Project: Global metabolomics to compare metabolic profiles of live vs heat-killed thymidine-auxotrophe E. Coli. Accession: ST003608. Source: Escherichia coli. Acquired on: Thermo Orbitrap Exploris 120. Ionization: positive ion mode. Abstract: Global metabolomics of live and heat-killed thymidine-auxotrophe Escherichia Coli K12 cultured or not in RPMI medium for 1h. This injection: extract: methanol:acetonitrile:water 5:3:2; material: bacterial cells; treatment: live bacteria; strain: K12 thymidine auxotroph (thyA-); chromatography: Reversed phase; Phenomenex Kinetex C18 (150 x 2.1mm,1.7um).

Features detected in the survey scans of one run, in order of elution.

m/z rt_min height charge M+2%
96.515 4.26 2.9e4 - -
179.991 4.26 3.5e4 - -
119.536 4.27 4.5e5 - -
111.522 4.27 3.7e5 - -
117.530 4.27 6.8e4 - -
182.990 4.27 3.0e4 - -
97.969 4.27 3.0e4 - -
90.507 4.27 6.4e5 - -
184.986 4.27 4.5e5 - -
156.991 4.27 2.8e5 - -
78.500 4.28 3.4e4 - -
113.519 4.28 3.1e4 - -
112.520 4.28 1.4e5 - -
197.154 4.28 3.0e4 - -
142.967 4.28 3.0e4 - -
172.996 4.29 3.5e4 - -
114.022 4.29 3.0e4 - -
90.507 4.30 4.4e5 - -
184.985 4.30 4.3e5 - -
102.533 4.30 3.7e4 - -
267.902 4.30 3.0e4 - -
90.507 4.31 6.5e5 - -
120.037 4.31 5.1e4 - -
175.480 4.31 3.2e4 - -
176.972 4.32 6.2e5 - -
90.507 4.32 4.9e5 - -
200.991 4.32 3.9e4 - -
184.986 4.32 4.3e5 - -
171.993 4.33 5.6e5 - -
121.534 4.33 3.1e4 - -
90.507 4.34 4.6e5 - -
115.964 4.34 2.3e5 - -
202.012 4.34 3.9e4 - -
226.954 4.34 3.3e4 - -
176.972 4.34 6.2e5 - -
68.993 4.34 4.2e5 - -
120.037 4.34 4.8e4 - -
101.012 4.35 5.1e4 - -
143.959 4.36 5.4e4 - -
115.076 4.37 4.7e4 - -
